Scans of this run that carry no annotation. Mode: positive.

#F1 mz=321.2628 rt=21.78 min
94.070 51
102.978 18
103.043 35
105.066 82
106.030 24
107.144 14
268.064 42
273.232 19
287.225 20
291.209 32
301.806 17
302.218 49
304.176 19
319.238 100

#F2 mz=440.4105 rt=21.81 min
91.049 4
117.055 4
130.029 4
187.070 4
283.266 12
300.258 4
308.041 4
324.096 4
340.317 23
341.328 4
385.329 5
422.247 5
424.244 4
440.408 100

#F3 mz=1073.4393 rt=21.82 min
262.269 7
316.123 6
430.105 7
453.170 10
454.177 8
471.189 11
539.209 11
540.211 6
625.241 27
711.271 21
797.353 10
883.365 7
1023.748 6
1073.437 100

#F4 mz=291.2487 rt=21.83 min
91.047 39
105.077 79
106.069 33
107.081 33
111.057 27
117.055 35
119.079 30
123.039 18
129.062 23
134.057 32
263.153 25
272.133 34
275.206 100
283.814 15

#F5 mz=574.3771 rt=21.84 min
105.089 2
107.084 4
133.095 2
270.027 2
319.256 2
355.131 2
355.262 100
355.776 2
356.264 20
357.275 3
373.270 20
374.281 5

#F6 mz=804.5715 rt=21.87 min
129.068 62
235.016 61
261.187 60
266.076 56
270.026 65
355.260 75
368.946 57
396.275 100
423.284 69
437.205 57
531.133 58
548.486 57
751.526 57
752.567 71

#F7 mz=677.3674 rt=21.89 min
130.067 7
270.014 7
331.273 9
335.217 19
336.215 10
337.237 8
365.229 50
366.220 17
369.178 10
399.088 7
515.319 23
537.489 17
675.350 7
677.368 100

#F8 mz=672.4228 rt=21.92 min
109.096 8
130.038 12
312.131 7
313.269 36
314.270 9
316.115 8
325.106 8
331.281 100
332.292 13
333.193 11
333.302 10
365.208 7
371.237 8
380.203 7

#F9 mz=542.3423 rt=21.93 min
335.232 19
337.250 18
353.246 75
354.253 16
355.263 100
356.257 25
371.260 62
372.256 16
373.270 44
374.287 16
469.329 60
470.331 39
487.331 42
507.309 20

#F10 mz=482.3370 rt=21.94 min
105.067 10
109.100 5
121.095 7
276.194 4
295.069 5
321.248 4
339.269 15
357.278 100
358.285 15
429.300 19
430.296 5
462.117 5
480.342 5
480.464 4

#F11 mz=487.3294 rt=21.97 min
105.067 38
107.047 18
274.936 21
315.188 19
334.249 22
338.167 23
349.224 26
373.330 23
397.277 100
416.240 19
447.011 17
449.301 27
467.299 27
485.307 37

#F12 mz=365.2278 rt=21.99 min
105.085 8
107.961 4
119.048 4
127.117 4
173.170 8
230.747 4
267.034 5
277.084 4
280.145 4
292.175 4
317.205 4
324.141 4
348.331 5
365.226 100

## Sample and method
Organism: Bacteria (unidentified marine isolate)
Acquired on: micrOTOF-Q II
Sample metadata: medium: A1 liquid medium; extract: ethyl acetate; method: C18 reverse phase, ESI positive, micrOTOF-Q II; material: bacterial culture extract; insecticidal activity class: C
Project: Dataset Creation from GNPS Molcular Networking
